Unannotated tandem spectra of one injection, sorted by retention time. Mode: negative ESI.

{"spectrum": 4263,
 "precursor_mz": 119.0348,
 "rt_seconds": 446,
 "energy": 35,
 "peakList": [[59.0135,100]]}

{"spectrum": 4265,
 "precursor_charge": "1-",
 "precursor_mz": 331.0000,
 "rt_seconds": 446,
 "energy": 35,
 "peakList": [[59.0135,76],[99.0059,5],[127.0008,100],[141.0164,55]]}

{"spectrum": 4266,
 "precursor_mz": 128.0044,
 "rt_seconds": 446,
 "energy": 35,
 "peakList": [[59.0135,100],[60.0169,17]]}

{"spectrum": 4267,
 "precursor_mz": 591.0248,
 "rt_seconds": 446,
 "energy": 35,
 "peakList": [[59.0135,24],[141.0165,100],[223.0196,15],[246.9808,17],[263.0121,10],[305.0227,11],[328.9838,12],[345.0151,11]]}

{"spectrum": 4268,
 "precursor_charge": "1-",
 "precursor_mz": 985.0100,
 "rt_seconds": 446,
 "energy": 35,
 "peakList": [[59.0135,12],[141.0165,46],[246.9808,100],[305.0229,4],[328.9838,94],[352.9450,6],[410.9867,55],[434.9474,5],[492.9899,24],[574.9926,31],[656.9961,14]]}

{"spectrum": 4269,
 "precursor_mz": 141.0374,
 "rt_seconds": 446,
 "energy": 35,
 "peakList": [[59.0136,100]]}

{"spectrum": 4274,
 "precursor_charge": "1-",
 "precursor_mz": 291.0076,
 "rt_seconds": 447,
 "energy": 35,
 "peakList": [[59.0135,100],[127.0009,75],[141.0165,36]]}

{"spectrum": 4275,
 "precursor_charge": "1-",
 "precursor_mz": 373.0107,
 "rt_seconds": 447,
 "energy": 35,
 "peakList": [[59.0135,62],[127.0009,100],[141.0165,74],[209.0039,5]]}

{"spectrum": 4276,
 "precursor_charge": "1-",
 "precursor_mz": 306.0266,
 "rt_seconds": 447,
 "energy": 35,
 "peakList": [[59.0135,100],[60.0169,21],[141.0165,46],[142.0199,25]]}

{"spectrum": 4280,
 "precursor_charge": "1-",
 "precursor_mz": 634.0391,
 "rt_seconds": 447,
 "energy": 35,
 "peakList": [[59.0135,26],[141.0165,100],[142.0198,22],[223.0196,14],[224.0230,5],[246.9808,8],[305.0227,17],[306.0261,12],[328.9838,5],[387.0256,5],[388.0291,4]]}

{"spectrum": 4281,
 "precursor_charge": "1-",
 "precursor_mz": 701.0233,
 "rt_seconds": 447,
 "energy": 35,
 "peakList": [[59.0135,21],[127.0009,49],[141.0165,100],[209.0039,12],[223.0196,16],[291.0070,26],[305.0226,25],[373.0099,17],[387.0255,10]]}

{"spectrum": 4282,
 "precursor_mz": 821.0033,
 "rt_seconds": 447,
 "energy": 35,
 "peakList": [[59.0135,12],[141.0165,42],[246.9809,100],[328.9839,74],[352.9453,5],[410.9868,69],[492.9899,21],[574.9930,10]]}

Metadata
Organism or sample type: Vibrio cholerae
Instrument: Thermo Fusion Orbitrap
Strain: N16961 background
Method: hilic neg
Material: bacterial cells
This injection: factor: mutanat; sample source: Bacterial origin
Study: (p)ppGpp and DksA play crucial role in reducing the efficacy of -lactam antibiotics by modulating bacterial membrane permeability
